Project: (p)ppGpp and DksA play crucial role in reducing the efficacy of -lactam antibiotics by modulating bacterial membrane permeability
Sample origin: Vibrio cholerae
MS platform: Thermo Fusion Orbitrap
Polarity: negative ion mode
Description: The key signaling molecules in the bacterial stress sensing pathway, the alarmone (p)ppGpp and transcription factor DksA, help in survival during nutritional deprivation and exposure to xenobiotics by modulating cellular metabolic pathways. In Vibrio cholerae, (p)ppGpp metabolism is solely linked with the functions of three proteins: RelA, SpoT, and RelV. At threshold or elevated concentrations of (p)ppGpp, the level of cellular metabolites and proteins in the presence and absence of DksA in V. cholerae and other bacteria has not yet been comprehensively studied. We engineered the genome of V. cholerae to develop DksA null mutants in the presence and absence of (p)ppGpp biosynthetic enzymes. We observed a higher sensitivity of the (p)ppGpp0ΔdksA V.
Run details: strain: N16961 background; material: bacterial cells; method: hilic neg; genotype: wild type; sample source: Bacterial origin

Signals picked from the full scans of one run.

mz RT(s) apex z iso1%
194.9059 393 9.4e3 - -
480.7424 393 8.8e3 - -
390.8359 393 8.4e3 - -
199.1340 393 7.2e3 - -
132.9000 393 5.7e3 - -
342.8119 393 5.6e3 - -
474.9218 393 5.4e3 - -
356.7234 393 5.0e3 - -
172.8990 395 2.4e4 - -
444.7656 395 1.5e4 - -
366.8564 395 1.1e4 - -
284.7881 395 1.1e4 - -
366.7911 395 1.1e4 - -
244.8349 395 7.8e3 - -
488.8131 395 7.5e3 - -
151.0611 395 5.7e3 - -
422.7188 395 5.3e3 - -
458.6953 395 4.9e3 - -
110.8988 397 4.6e4 - -
274.1774 397 3.0e4 - -
404.8122 397 2.5e4 - -
94.9249 397 1.7e4 - -
412.8828 397 1.5e4 - -
214.1562 397 1.3e4 - -
282.7908 397 1.3e4 - -
502.7895 397 1.3e4 - -
486.8156 397 1.1e4 - -
266.8169 397 8.6e3 - -
118.0409 397 7.1e3 - -
137.9178 397 7.1e3 - -
387.2253 397 7.0e3 - -
402.7497 397 6.7e3 - -
576.7218 397 6.2e3 - -
454.7004 397 5.8e3 - -
110.0246 397 5.1e3 - -
388.8384 398 2.0e4 - -
159.9652 398 1.7e4 - -
258.0386 398 1.5e4 - -
456.6978 398 8.8e3 - -
504.7870 398 7.2e3 - -
440.7237 398 6.8e3 - -
78.9187 398 6.7e3 - -
111.0198 400 5.0e4 - -
268.8141 400 6.2e3 - -
136.0403 400 5.3e3 - -
341.1091 402 3.5e4 - -
601.1392 402 2.7e4 - -
549.1678 402 2.2e4 - -
541.1354 402 2.0e4 - -
661.1605 402 1.9e4 - -
167.8775 402 1.8e4 - -
248.9734 402 8.1e3 - -
390.9009 402 8.0e3 - -
540.7453 402 7.8e3 - -
124.0402 402 7.5e3 - -
584.7926 402 6.9e3 - -
464.7684 402 6.6e3 - -
221.0667 402 5.6e3 - -
658.7252 402 5.3e3 - -
161.0454 404 2.7e4 - -
628.1545 404 9.4e3 - -
602.7643 404 6.6e3 - -
346.9282 404 6.5e3 - -
93.0092 404 6.2e3 - -
160.9113 404 5.9e3 - -
171.0664 404 5.3e3 - -
143.9155 406 1.3e4 - -
548.8160 406 7.1e3 - -
155.0097 406 6.7e3 - -
438.7265 406 6.1e3 - -
562.7455 406 5.3e3 - -
155.0713 406 5.2e3 - -
192.9586 406 4.9e3 - -
176.8433 407 1.8e4 - -
174.9924 407 1.3e4 - -
246.8143 407 1.1e4 - -
462.7710 407 8.6e3 - -
230.8403 407 8.3e3 - -
213.1860 407 6.0e3 - -
218.0065 407 5.1e3 - -
166.9836 409 4.6e4 - -
92.9278 409 2.7e4 - -
118.9694 409 2.1e4 - -
344.7913 409 1.5e4 - -
112.8959 409 9.2e3 - -
354.8593 409 7.3e3 - -
262.8456 409 6.8e3 - -
143.9913 409 6.4e3 - -
608.8373 409 6.1e3 - -
238.8011 409 5.4e3 - -
322.7441 409 5.1e3 - -
273.0319 411 1.5e4 - -
254.8848 411 1.5e4 - -
346.7886 411 1.1e4 - -
560.7481 411 7.1e3 - -
578.7194 411 6.8e3 - -
360.8227 411 6.5e3 - -
159.1025 411 6.4e3 - -
99.9256 411 6.2e3 - -
660.7223 411 5.4e3 - -
240.7982 411 5.1e3 - -
177.0920 411 5.0e3 - -
150.0018 413 1.1e4 - -
145.0869 413 8.5e3 - -
524.7716 413 6.9e3 - -
208.9347 413 6.9e3 - -
103.0399 413 6.4e3 - -
452.8365 413 6.4e3 - -
600.7664 413 6.0e3 - -
122.0358 413 5.3e3 - -
466.8703 413 5.1e3 - -
136.0515 413 5.0e3 - -
763.1923 414 2.0e4 - -
169.8772 414 1.7e4 - -
391.0212 414 1.1e4 - -
241.1811 414 5.7e3 - -
102.0559 414 5.5e3 - -
102.9566 414 5.3e3 - -
339.2001 414 4.9e3 - -
701.1916 416 4.5e4 1 33
227.0440 416 2.8e4 - -
823.2133 416 2.4e4 - -
799.1694 416 1.1e4 - -
325.0212 416 1.0e4 - -
711.2203 416 9.6e3 - -
300.9767 416 8.7e3 - -
256.8821 416 6.6e3 - -
123.0086 416 5.6e3 - -
312.1723 416 5.3e3 - -
101.0243 418 4.9e4 - -
278.9293 418 1.9e4 - -
172.9578 418 9.9e3 - -
510.8600 418 9.1e3 - -
162.9398 418 8.0e3 - -
550.8137 418 7.0e3 - -
270.9161 418 6.7e3 - -
158.9116 418 6.6e3 - -
153.0304 418 5.4e3 - -
121.0391 418 5.3e3 - -
232.8375 418 5.2e3 - -
215.0328 418 5.0e3 - -
99.0062 420 2.3e4 - -
236.9186 420 1.5e4 - -
178.8429 420 1.5e4 - -
134.9255 420 1.3e4 - -
310.8513 420 9.8e3 - -
368.8932 420 8.1e3 - -
248.8115 420 7.8e3 - -
330.8146 420 7.3e3 - -
110.0358 420 6.3e3 - -
318.8643 420 6.0e3 - -
213.1861 420 5.9e3 - -
417.3224 420 5.7e3 - -
115.0399 422 3.8e4 - -
178.8404 422 1.2e4 - -
228.8481 422 9.6e3 - -
334.8957 422 8.8e3 - -
362.8200 422 7.1e3 - -
132.0566 422 7.0e3 - -
148.0515 422 5.3e3 - -
416.8407 422 5.0e3 - -
218.0065 422 5.0e3 - -
215.0099 422 5.0e3 - -
270.8588 423 3.4e4 - -
334.8385 423 2.5e4 - -
160.9492 423 2.2e4 - -
370.8334 423 2.0e4 - -
236.8613 423 1.7e4 - -
370.8151 423 1.5e4 - -
272.8562 423 1.5e4 - -
326.8252 423 1.4e4 - -
424.8024 423 1.1e4 - -
94.9804 423 9.5e3 - -
542.7432 423 9.3e3 - -
468.7922 423 8.8e3 - -
328.8228 423 8.5e3 - -
408.7709 423 8.0e3 - -
566.7693 423 7.9e3 - -
90.9357 423 6.8e3 - -
640.7199 423 6.4e3 - -
136.9226 423 5.4e3 - -
354.8202 423 5.4e3 - -
434.8136 423 5.1e3 - -
432.8729 423 5.1e3 - -
272.8381 423 5.0e3 - -
161.9445 423 5.0e3 - -
252.8926 425 4.2e4 - -
394.8595 425 3.3e4 - -
296.8825 425 2.8e4 - -
492.8369 425 2.6e4 - -
432.8155 425 1.8e4 - -
116.9594 425 1.6e4 - -
530.7925 425 1.4e4 - -
352.8680 425 1.2e4 - -
628.7694 425 1.1e4 - -
468.8105 425 1.1e4 - -
336.8541 425 9.4e3 - -
254.8908 425 8.6e3 - -
160.9680 425 5.6e3 - -
690.7699 425 5.1e3 - -
